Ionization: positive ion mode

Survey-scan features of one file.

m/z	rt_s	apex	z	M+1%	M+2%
236.184	163	8.6e4	-	-	-
810.338	163	8.1e4	2	72	-
235.181	164	1.5e5	-	-	-
609.281	175	3.5e6	1	29	6
810.417	175	1.5e6	2	83	-
308.001	175	1.5e6	1	13	78
235.180	175	5.0e5	1	18	-
1101.700	175	4.8e5	1	61	21
540.613	175	2.6e5	3	62	-
810.375	175	2.0e5	-	-	-
376.038	175	2.0e5	1	15	94
810.400	175	1.9e5	1	37	4
267.951	175	1.4e5	-	-	-
818.415	175	1.4e5	2	87	-
265.954	175	1.4e5	-	-	-
304.641	175	1.3e5	2	20	-
625.277	175	1.2e5	1	31	-
810.841	175	7.8e4	-	-	-
1118.725	175	7.4e4	1	61	24
1360.767	175	7.2e4	2	171	-
312.998	175	6.4e4	-	-	-
235.183	175	6.4e4	-	-	-
311.995	184	8.4e4	-	-	-
308.002	188	2.0e5	-	-	-
308.002	201	2.1e5	1	15	70
609.281	203	2.2e6	1	30	6
810.416	203	9.9e5	2	80	-
308.000	203	9.2e5	1	9	81
1101.698	203	4.5e5	1	65	22
235.180	203	3.4e5	1	5	-
609.258	203	3.0e5	1	28	3
311.995	203	2.4e5	1	17	-
810.374	203	2.2e5	2	86	-
307.998	203	1.8e5	1	17	81
376.038	203	1.6e5	-	-	-
810.399	203	1.5e5	2	124	-
307.994	203	1.2e5	1	11	98
540.612	203	1.2e5	3	62	-
309.004	203	1.2e5	1	4	98
378.035	203	1.2e5	1	16	27
265.954	203	1.0e5	-	-	-
818.414	203	9.5e4	2	90	-
267.951	203	8.5e4	-	-	-
1118.723	203	6.4e4	-	-	-
304.634	203	6.1e4	-	-	-
625.276	203	6.1e4	1	49	-
235.180	214	1.8e5	-	-	-
308.001	229	5.6e5	1	13	1
311.995	229	1.4e5	1	18	-
376.038	229	1.0e5	1	16	63
311.001	229	7.4e4	1	9	35
308.001	238	4.2e5	-	-	-
311.995	246	1.3e5	-	-	-
810.900	246	8.8e4	-	-	-
309.003	246	6.9e4	-	-	-
311.995	257	1.9e5	1	3	-
810.373	257	1.7e5	2	92	-
810.398	257	1.5e5	-	-	-
307.998	257	1.4e5	-	-	-
609.269	257	1.3e5	-	-	-
309.995	257	1.2e5	-	-	-
811.919	257	1.2e5	-	-	-
307.994	257	1.0e5	-	-	-
309.991	257	9.3e4	1	14	31
235.179	257	8.1e4	1	12	-
540.612	257	7.7e4	3	76	-
265.954	257	7.3e4	1	24	106
610.260	257	6.7e4	1	14	-
609.281	264	3.0e6	1	28	6
810.417	264	1.5e6	2	82	-
308.001	264	1.2e6	1	15	85
235.180	264	4.8e5	1	20	-
1101.700	264	4.4e5	1	61	23
311.995	264	3.1e5	1	2	8
810.399	264	2.2e5	2	96	-
810.374	264	2.0e5	2	88	-
376.038	264	1.8e5	1	23	98
540.613	264	1.5e5	3	75	-
818.415	264	1.5e5	2	69	-
267.951	264	1.1e5	-	-	-
265.954	264	1.1e5	-	-	-
1217.558	264	1.1e5	1	76	32
625.277	264	1.0e5	1	25	-
304.641	264	1.0e5	-	-	-
1118.725	264	8.6e4	1	66	-
235.179	264	6.8e4	-	-	-
1360.764	264	6.5e4	2	113	-
609.281	276	2.1e6	1	26	6
810.417	276	1.1e6	2	87	-
308.001	276	9.4e5	1	3	78
311.995	276	2.2e5	1	21	8
376.038	276	1.6e5	-	-	-
810.375	276	1.4e5	2	84	-
378.035	276	1.3e5	-	-	-
309.004	276	1.3e5	-	-	-
818.415	276	1.2e5	2	66	-
540.612	276	1.1e5	3	67	-
265.954	276	9.4e4	-	-	-
304.641	276	7.8e4	-	-	-
267.951	276	7.8e4	-	-	-
